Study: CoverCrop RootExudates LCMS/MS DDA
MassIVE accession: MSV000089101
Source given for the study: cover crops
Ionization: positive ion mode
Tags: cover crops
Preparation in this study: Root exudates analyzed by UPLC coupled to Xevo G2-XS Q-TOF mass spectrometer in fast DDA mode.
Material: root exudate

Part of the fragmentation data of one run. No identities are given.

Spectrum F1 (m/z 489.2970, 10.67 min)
107.052[0.577], 107.092[0.558], 117.094[0.519], 135.079[0.385], 164.047[0.346], 208.088[0.346], 224.948[0.346], 238.153[0.365],
247.194[0.616], 259.150[0.404], 262.073[0.423], 264.236[0.404], 271.134[0.404], 275.936[0.346], 320.260[0.654], 321.129[0.461],
347.078[0.461], 347.205[0.346], 353.168[0.481], 365.696[0.461], 366.143[0.558], 383.222[0.365], 388.343[0.346], 407.184[0.404],
434.044[0.365], 442.297[0.635], 449.202[0.346], 449.262[1.000], 453.051[0.616], 471.190[0.346], 471.330[0.981], 480.739[0.712]

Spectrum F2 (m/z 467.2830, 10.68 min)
89.064[0.426], 109.100[0.112], 126.020[0.085], 133.085[0.103], 157.012[0.081], 201.165[0.090], 225.013[0.090], 260.945[0.090],
286.808[0.135], 304.238[0.148], 322.207[0.081], 346.220[0.139], 347.291[0.081], 351.197[0.085], 363.907[0.094], 369.223[0.081],
385.187[1.000], 385.252[0.193], 385.278[0.108], 385.858[0.161], 386.182[0.081], 386.261[0.121], 389.240[0.170], 421.203[0.090],
427.267[0.175], 431.253[0.323], 441.143[0.094], 449.211[0.112], 451.371[0.202], 460.715[0.152]

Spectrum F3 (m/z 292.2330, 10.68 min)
71.053[0.267], 81.069[0.240], 91.056[0.747], 112.071[0.240], 119.090[1.000], 121.104[0.320], 133.068[0.480], 154.129[0.240],
163.149[0.827], 166.128[0.267], 169.093[0.267], 173.092[0.307], 193.067[0.267], 196.115[0.280], 201.048[0.267], 210.129[0.360],
220.111[0.293], 222.188[0.600], 223.095[0.253], 234.187[0.240], 234.199[0.267], 247.207[0.240], 248.116[0.253], 250.157[0.253],
252.240[0.320], 275.014[0.240], 276.151[0.240], 290.252[0.413], 292.234[0.667]

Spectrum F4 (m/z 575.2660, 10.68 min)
59.054[0.682], 122.950[0.659], 151.088[0.659], 175.148[0.636], 214.912[0.568], 239.089[0.568], 243.940[0.864], 254.278[0.500],
288.915[0.432], 316.898[0.477], 365.179[0.568], 374.977[1.000], 375.172[0.409], 413.223[0.773], 413.293[0.614], 417.341[0.568],
431.953[0.750], 438.220[0.455], 452.817[0.455], 459.371[0.409], 465.734[0.409], 469.288[0.523], 471.920[0.432], 487.314[0.409],
493.286[0.636], 517.060[0.455], 537.364[0.796], 538.391[0.932], 557.137[0.614]

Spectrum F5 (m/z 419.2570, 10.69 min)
77.041[0.071], 79.058[0.128], 81.072[0.113], 109.066[1.000], 113.097[0.122], 116.890[0.071], 127.048[0.068], 127.077[0.062],
141.094[0.393], 142.094[0.116], 149.032[0.076], 155.078[0.139], 159.050[0.079], 160.060[0.071], 169.092[0.215], 182.079[0.059],
187.033[0.074], 187.043[0.160], 187.054[0.193], 201.164[0.102], 253.138[0.093], 258.987[0.071], 269.221[0.068], 271.169[0.102],
286.142[0.073], 327.257[0.156], 328.269[0.192], 331.301[0.068], 359.275[0.229], 371.280[0.073], 373.233[0.161], 378.249[0.102],
379.214[0.158], 387.260[0.440], 388.261[0.141], 401.271[0.068]

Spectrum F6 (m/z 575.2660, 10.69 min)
81.038[0.596], 90.977[0.202], 151.082[0.225], 164.110[0.551], 173.135[0.348], 193.121[0.214], 298.982[0.214], 301.147[0.214],
308.772[0.225], 328.204[0.202], 344.134[0.202], 360.964[0.225], 367.283[0.202], 383.813[0.202], 408.208[0.214], 447.338[0.236],
448.919[0.247], 455.310[0.236], 455.337[0.202], 464.652[1.000], 483.377[0.202], 494.234[0.202], 499.859[0.281], 517.354[0.450],
518.847[0.214], 524.247[0.270], 529.325[0.225], 537.308[0.292], 539.449[0.360], 547.343[0.236], 552.318[0.202], 566.001[0.236],
569.825[0.202]

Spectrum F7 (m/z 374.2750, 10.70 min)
74.050[1.000], 114.971[0.500], 121.069[0.524], 144.969[0.572], 147.119[0.452], 189.008[0.429], 197.052[0.595], 214.089[0.715],
237.144[0.476], 246.101[0.858], 251.124[0.476], 252.134[0.858], 281.116[0.500], 285.124[0.476], 292.837[0.500], 316.211[0.667],
333.223[0.619]

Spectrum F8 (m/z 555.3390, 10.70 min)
89.063[0.416], 89.068[0.917], 133.093[1.000], 175.096[0.278], 184.092[0.250], 212.141[0.250], 266.845[0.486], 274.181[0.264],
275.254[0.250], 328.232[0.305], 348.973[0.333], 371.981[0.278], 381.159[0.278], 401.234[0.278], 414.278[0.389], 430.330[0.347],
433.756[0.347], 441.239[0.250], 449.335[0.389], 457.269[0.250], 459.370[0.292], 471.147[0.264], 510.149[0.347], 510.323[0.292],
510.339[0.380], 515.243[0.347], 515.360[0.347], 519.227[0.278], 550.320[0.305]

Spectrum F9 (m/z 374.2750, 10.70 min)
107.974[0.162], 114.959[0.230], 207.068[0.149], 228.080[0.345], 232.075[0.149], 239.787[0.122], 244.107[0.149], 245.114[0.135],
275.176[0.142], 276.123[0.128], 301.147[0.155], 328.189[0.122], 333.228[1.000], 333.270[0.128], 334.228[0.291], 374.275[0.128]

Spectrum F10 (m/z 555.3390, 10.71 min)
89.058[1.000], 107.969[0.303], 117.090[0.326], 118.970[0.270], 120.071[0.270], 121.102[0.270], 133.080[0.213], 161.056[0.258],
166.096[0.315], 173.091[0.292], 187.096[0.213], 272.165[0.427], 281.197[0.225], 303.196[0.225], 341.227[0.809], 344.882[0.371],
346.311[0.281], 354.050[0.202], 385.184[0.820], 389.285[0.213], 429.153[0.315], 433.136[0.202], 444.167[0.315], 447.236[0.202],
488.226[0.371], 497.847[0.247], 498.364[0.270], 505.789[0.213], 511.285[0.236], 513.282[0.405]

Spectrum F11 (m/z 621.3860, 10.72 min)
101.059[0.143], 117.092[0.190], 155.072[0.143], 157.048[0.143], 174.019[0.167], 191.178[0.151], 242.159[0.159], 333.108[0.159],
342.953[0.159], 405.209[0.230], 451.086[0.143], 483.392[0.159], 536.984[0.143], 560.532[0.262], 578.159[0.143], 594.425[0.159],
599.378[0.278], 600.480[0.206], 603.397[0.143], 613.805[1.000], 617.321[0.190]

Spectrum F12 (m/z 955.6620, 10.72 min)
244.073[0.021], 253.137[0.016], 386.188[0.022], 509.374[0.023], 519.271[0.014], 522.331[0.017], 580.973[0.013], 594.966[0.014],
617.967[0.017], 661.988[0.030], 668.032[0.015], 757.120[0.014], 792.437[0.019], 809.713[0.050], 871.379[0.013], 874.959[0.031],
918.912[0.019], 928.812[0.021], 937.907[0.013], 955.651[1.000]

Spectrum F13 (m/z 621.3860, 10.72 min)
100.115[0.646], 117.092[0.646], 199.084[0.678], 204.908[0.742], 241.203[0.646], 279.196[0.678], 371.117[0.581], 386.922[0.581],
396.171[0.646], 396.205[0.646], 462.891[0.774], 479.219[0.613], 503.001[0.839], 535.895[0.710], 548.843[0.710], 575.339[0.646],
606.734[1.000]

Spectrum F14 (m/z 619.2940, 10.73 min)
87.044[0.280], 121.100[0.240], 161.127[0.267], 166.097[0.520], 168.148[0.253], 207.915[0.253], 261.004[0.240], 282.909[0.320],
283.838[0.560], 296.201[0.253], 307.670[0.240], 337.134[0.320], 354.191[0.333], 361.163[0.293], 372.933[0.240], 383.022[0.307],
398.923[0.307], 409.220[0.320], 421.200[0.507], 422.213[0.600], 438.147[0.493], 469.207[0.333], 478.382[0.654], 489.198[0.240],
495.187[0.480], 495.274[0.240], 495.773[0.440], 537.263[0.307], 538.966[0.253], 576.145[0.267], 577.683[0.307], 591.487[1.000],
607.628[0.574]

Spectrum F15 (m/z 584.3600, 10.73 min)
127.011[0.364], 297.126[0.303], 305.247[0.394], 306.104[0.591], 306.270[1.000], 314.953[0.333], 315.034[0.288], 347.088[0.288],
352.148[0.273], 370.087[0.288], 381.074[0.409], 382.213[0.288], 385.185[0.273], 424.246[0.379], 459.759[0.288], 467.983[0.470],
526.230[0.712], 539.219[0.288], 544.148[0.500], 545.316[0.970], 562.363[0.788], 575.217[0.318]

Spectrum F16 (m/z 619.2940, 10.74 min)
57.034[0.744], 103.076[0.461], 121.064[0.461], 186.112[0.513], 229.980[1.000], 262.893[0.487], 273.068[0.615], 288.119[0.461],
289.198[0.538], 315.854[0.513], 326.664[0.692], 342.218[0.872], 344.232[0.513], 373.221[0.538], 380.358[0.538], 419.098[0.846],
458.092[0.744], 458.123[0.590], 481.222[0.538], 499.100[0.615], 515.292[0.564], 537.204[0.538], 537.900[0.769], 538.046[0.538],
562.398[0.667], 562.862[0.513], 566.521[0.590], 567.268[0.538], 591.307[0.744], 601.008[0.538], 601.364[0.538], 603.417[0.513],
608.694[0.641]

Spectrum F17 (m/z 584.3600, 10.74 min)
109.073[0.323], 117.076[1.000], 128.079[0.277], 167.101[0.277], 177.156[0.292], 203.139[0.354], 228.123[0.308], 282.118[0.369],
282.144[0.385], 283.068[0.308], 320.213[0.692], 330.227[0.308], 350.791[0.292], 355.142[0.308], 386.384[0.631], 413.107[0.308],
415.158[0.323], 423.070[0.292], 443.152[0.277], 457.065[0.354], 467.751[0.677], 497.381[0.692], 527.342[0.338], 543.328[0.400],
544.292[0.277], 544.327[0.277], 547.478[0.431], 549.125[0.323], 569.352[0.385], 570.315[0.431]

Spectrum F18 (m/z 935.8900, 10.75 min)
177.143[0.018], 228.132[0.015], 302.934[0.025], 435.045[0.021], 447.306[0.015], 451.770[0.015], 453.160[0.014], 453.173[0.019],
503.808[0.019], 541.740[0.035], 627.582[0.016], 640.250[0.015], 662.949[0.017], 686.843[0.029], 736.897[0.040], 751.473[0.017],
754.786[0.024], 832.908[0.015], 834.080[0.014], 843.410[0.014], 883.853[0.027], 884.339[0.015], 929.340[0.100], 931.014[0.015],
935.883[1.000]

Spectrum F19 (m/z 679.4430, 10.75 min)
105.070[0.471], 107.023[0.392], 109.099[0.471], 165.020[0.353], 184.069[0.373], 279.182[0.471], 302.245[0.412], 366.056[1.000],
367.061[0.353], 397.419[0.392], 406.784[0.451], 429.130[0.373], 437.338[0.686], 455.139[0.353], 476.245[0.490], 476.775[0.471],
490.257[0.353], 528.243[0.490], 561.753[0.353], 562.854[0.392], 579.176[0.392], 598.814[0.451], 603.136[0.392], 619.366[0.471],
620.310[0.353], 621.938[0.412], 634.147[0.843], 664.677[0.373], 667.680[0.569], 677.266[0.392]

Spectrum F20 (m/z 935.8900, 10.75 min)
117.089[0.013], 331.014[0.013], 336.158[0.018], 367.133[0.014], 422.236[0.022], 476.864[0.013], 565.892[0.013], 566.254[0.013],
605.018[0.013], 610.291[0.012], 647.170[0.013], 659.201[0.018], 692.753[0.012], 699.851[0.012], 797.847[0.020], 798.509[0.026],
806.293[0.015], 840.816[0.013], 853.559[0.014], 879.514[0.013], 883.363[0.013], 894.950[0.012], 899.765[0.014], 901.425[0.012],
935.879[1.000]

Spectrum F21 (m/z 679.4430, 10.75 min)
127.077[0.750], 204.096[0.682], 219.144[0.591], 265.161[0.977], 278.158[0.568], 291.179[0.409], 298.193[0.568], 300.121[0.704],
319.229[0.545], 323.021[0.409], 361.992[0.477], 364.048[0.455], 387.165[0.432], 411.275[0.455], 435.281[0.477], 480.112[0.977],
527.444[0.432], 529.871[0.545], 559.082[0.432], 579.667[0.613], 595.810[0.568], 603.177[0.432], 603.229[0.409], 609.255[0.977],
619.325[0.704], 626.429[0.682], 639.177[1.000], 660.725[0.409], 661.535[0.591], 664.949[0.409], 675.891[0.772]

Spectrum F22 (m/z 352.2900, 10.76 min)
67.054[0.118], 81.070[0.195], 83.051[0.153], 91.056[0.177], 93.075[0.127], 95.087[1.000], 105.074[0.097], 107.088[0.068],
109.106[0.280], 111.081[0.091], 111.092[0.165], 123.084[0.236], 123.128[0.121], 132.091[0.071], 146.108[0.159], 149.099[0.077],
149.135[0.145], 159.126[0.159], 173.132[0.071], 181.164[0.097], 189.170[0.074], 201.155[0.083], 207.191[0.083], 221.159[0.089],
222.127[0.077], 225.215[0.074], 233.188[0.091], 233.231[0.168], 237.186[0.094], 243.055[0.071], 253.103[0.091], 255.222[0.091],
309.126[0.074], 311.255[0.074], 321.213[0.074], 352.292[0.303]

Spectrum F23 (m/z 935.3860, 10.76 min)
155.075[0.017], 160.141[0.014], 361.156[0.013], 552.504[0.017], 605.873[0.025], 608.806[0.018], 610.645[0.012], 638.280[0.013],
639.942[0.012], 683.253[0.015], 717.697[0.013], 736.938[0.013], 743.466[0.017], 756.901[0.013], 763.325[0.019], 763.805[0.015],
806.837[0.025], 849.372[0.018], 854.220[0.013], 892.346[0.017], 895.562[0.012], 904.803[0.019], 922.418[0.013], 927.552[0.017],
935.384[1.000]

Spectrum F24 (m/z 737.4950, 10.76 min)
146.127[0.031], 147.098[0.031], 429.951[0.035], 444.484[0.033], 453.197[0.033], 532.273[0.026], 579.353[0.029], 593.852[0.049],
598.301[0.026], 614.220[0.026], 653.637[0.031], 655.962[0.026], 656.059[0.029], 656.877[0.035], 675.185[0.060], 737.504[1.000]

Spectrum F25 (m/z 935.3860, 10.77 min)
117.091[0.021], 291.227[0.040], 385.151[0.028], 479.290[0.017], 628.271[0.025], 677.277[0.023], 681.832[0.024], 711.300[0.026],
716.315[0.032], 728.399[0.018], 737.038[0.019], 738.189[0.018], 748.369[0.018], 750.944[0.017], 765.289[0.018], 766.072[0.017],
766.725[0.017], 766.877[0.028], 797.802[0.022], 807.339[0.018], 854.483[0.019], 863.529[0.021], 874.664[0.022], 889.338[0.022],
927.709[0.017], 935.380[1.000]

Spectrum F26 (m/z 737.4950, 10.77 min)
106.067[0.025], 115.080[0.058], 121.061[0.025], 127.960[0.034], 343.125[0.064], 375.305[0.034], 376.293[0.065], 385.173[0.028],
415.161[0.040], 423.196[0.028], 444.942[0.035], 453.113[0.025], 457.149[0.025], 459.231[0.025], 482.792[0.079], 487.315[0.030],
511.251[0.030], 513.856[0.035], 534.276[0.034], 541.294[0.028], 570.930[0.025], 576.847[0.025], 611.271[0.034], 614.328[0.028],
637.365[0.027], 639.374[0.030], 661.424[0.028], 675.473[0.034], 696.268[0.069], 727.625[0.025], 733.738[0.033], 737.503[1.000]

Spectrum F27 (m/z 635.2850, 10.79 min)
159.112[0.062], 160.102[0.047], 212.199[0.049], 315.159[0.065], 315.196[0.132], 337.177[0.057], 353.154[0.047], 359.227[0.057],
385.187[0.054], 443.128[0.072], 453.125[0.047], 463.812[0.065], 499.920[0.052], 506.859[0.080], 508.072[0.047], 514.744[0.101],
559.647[0.052], 575.395[0.054], 589.256[0.072], 607.045[0.062], 635.281[1.000]

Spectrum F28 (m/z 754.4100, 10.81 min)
159.137[0.008], 251.084[0.008], 256.977[0.015], 326.254[0.009], 335.200[0.008], 369.104[0.012], 375.285[0.010], 385.166[0.011],
403.223[0.014], 453.261[0.012], 542.678[0.008], 570.909[0.009], 589.320[0.008], 595.176[0.008], 597.264[0.013], 599.831[0.010],
610.869[0.008], 628.317[0.008], 633.211[0.009], 637.049[0.017], 649.042[0.011], 667.359[0.008], 670.128[0.009], 672.943[0.008],
690.774[0.009], 696.856[0.008], 699.115[0.017], 704.716[0.009], 713.430[0.011], 714.057[0.008], 730.856[0.011], 741.067[0.009],
741.298[0.008], 745.893[0.011], 754.417[1.000]

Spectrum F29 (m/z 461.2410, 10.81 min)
121.074[0.177], 148.049[0.084], 183.112[0.072], 188.098[0.097], 189.031[0.080], 190.135[0.080], 211.008[0.189], 216.183[0.080],
251.184[0.097], 269.098[0.189], 272.119[0.088], 280.254[0.084], 313.007[0.109], 325.125[0.080], 345.205[0.072], 353.211[1.000],
354.203[0.074], 354.216[0.203], 374.316[0.097], 376.306[0.084], 388.163[0.080], 420.259[0.076], 444.303[0.084], 461.236[0.072]

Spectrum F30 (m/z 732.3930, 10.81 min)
89.057[0.316], 175.143[0.368], 251.148[0.404], 258.115[1.000], 297.075[0.333], 327.069[0.368], 349.259[0.351], 359.118[0.351],
401.157[0.368], 477.197[0.333], 479.107[0.316], 480.708[0.421], 517.871[0.316], 517.944[0.368], 530.800[0.526], 536.813[0.421],
540.229[0.316], 569.643[0.526], 596.967[0.614], 607.441[0.333], 610.249[0.386], 616.812[0.316], 622.401[0.316], 626.680[0.368],
630.399[0.316], 639.399[0.368], 652.421[0.351], 655.315[0.404], 671.467[0.333], 672.414[0.351], 675.395[0.351], 693.002[0.351],
702.457[0.368], 710.023[0.544], 713.014[0.386], 730.700[0.316]

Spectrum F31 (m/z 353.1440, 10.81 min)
79.056[0.044], 83.086[0.049], 93.069[0.044], 95.091[0.044], 103.076[0.049], 107.962[0.049], 109.098[0.062], 126.139[0.072],
135.080[0.047], 142.949[0.094], 149.137[0.044], 164.870[0.057], 183.032[0.052], 189.017[1.000], 206.062[0.049], 213.121[0.057],
226.202[0.116], 230.180[0.044], 253.000[0.052], 254.857[0.044], 254.870[0.052], 266.150[0.044], 271.097[0.254], 272.096[0.096],
307.185[0.049], 312.252[0.044], 313.261[0.081]

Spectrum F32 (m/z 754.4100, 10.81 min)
105.067[0.007], 186.102[0.009], 218.915[0.011], 260.066[0.009], 269.253[0.007], 311.145[0.007], 329.192[0.007], 337.214[0.008],
367.181[0.007], 370.158[0.008], 373.179[0.007], 377.221[0.007], 385.182[0.012], 461.307[0.009], 485.760[0.007], 492.782[0.009],
536.267[0.007], 549.146[0.011], 602.046[0.009], 607.296[0.007], 616.198[0.019], 623.882[0.007], 630.329[0.019], 648.221[0.009],
652.232[0.010], 657.889[0.013], 660.798[0.014], 663.078[0.008], 668.510[0.010], 673.937[0.007], 687.997[0.015], 709.254[0.010],
727.426[0.022], 732.876[0.009], 736.984[0.008], 754.416[1.000]

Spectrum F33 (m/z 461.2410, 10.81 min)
107.083[0.069], 124.112[0.079], 133.099[0.065], 139.044[0.069], 193.136[0.069], 213.164[0.072], 223.132[0.072], 223.156[0.072],
226.906[0.106], 266.120[0.072], 269.240[0.137], 294.192[0.100], 300.939[0.062], 321.135[0.065], 333.214[0.137], 336.197[0.333],
339.187[0.089], 353.199[0.429], 353.212[1.000], 354.213[0.141], 354.242[0.082], 379.168[0.093], 415.299[0.065], 421.172[0.076],
421.230[0.072], 452.777[0.082]

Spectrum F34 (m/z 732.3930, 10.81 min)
100.038[0.289], 105.066[0.222], 117.088[0.422], 124.085[1.000], 145.094[0.289], 146.097[0.222], 168.066[0.222], 175.096[0.267],
177.107[0.211], 191.113[0.367], 249.100[0.289], 361.162[0.267], 447.133[0.211], 495.561[0.211], 530.505[0.355], 571.750[0.211],
579.545[0.211], 596.483[0.389], 629.343[0.311], 639.255[0.267], 648.383[0.233], 663.406[0.355], 690.325[0.289], 701.729[0.478],
707.190[0.433], 715.090[0.222]

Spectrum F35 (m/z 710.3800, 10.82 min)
194.116[0.750], 316.153[0.818], 550.479[0.977], 626.979[1.000], 692.350[0.659]

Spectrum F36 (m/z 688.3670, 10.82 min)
133.079[0.773], 147.081[0.413], 305.167[0.667], 403.101[0.429], 404.219[0.937], 416.040[0.460], 419.242[0.651], 452.124[1.000],
533.330[0.445], 589.277[0.778], 611.315[0.524], 631.435[0.460], 648.285[0.683], 649.392[0.476], 651.404[0.460], 662.982[0.762],
666.847[0.445]

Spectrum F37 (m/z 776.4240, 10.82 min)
89.063[0.007], 105.076[0.009], 124.081[0.010], 189.150[0.010], 280.206[0.007], 385.184[0.008], 405.283[0.007], 417.467[0.011],
431.370[0.006], 437.231[0.006], 480.907[0.006], 523.861[0.013], 524.463[0.006], 552.301[0.006], 585.261[0.008], 591.351[0.015],
625.912[0.007], 636.753[0.006], 639.404[0.006], 695.114[0.009], 695.200[0.007], 695.938[0.007], 706.700[0.010], 727.821[0.007],
730.421[0.007], 733.365[0.014], 733.911[0.006], 756.550[0.006], 758.293[0.008], 776.433[1.000]

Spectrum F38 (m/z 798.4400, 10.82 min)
177.112[0.015], 270.216[0.017], 295.153[0.014], 305.254[0.014], 325.085[0.015], 329.193[0.029], 441.743[0.011], 495.290[0.012],
537.292[0.022], 553.278[0.013], 626.203[0.022], 678.039[0.016], 715.383[0.012], 717.935[0.012], 719.534[0.011], 753.979[0.015],
758.193[0.026], 780.422[0.012], 798.443[1.000]

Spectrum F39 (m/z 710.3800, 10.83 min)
131.072[0.006], 300.855[0.010], 693.466[0.008], 708.522[0.007], 710.390[1.000]

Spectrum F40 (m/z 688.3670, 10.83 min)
177.110[0.006], 252.764[0.006], 353.185[0.008], 465.934[0.005], 475.265[0.005], 567.090[0.006], 628.346[0.009], 636.363[0.012],
688.377[1.000]
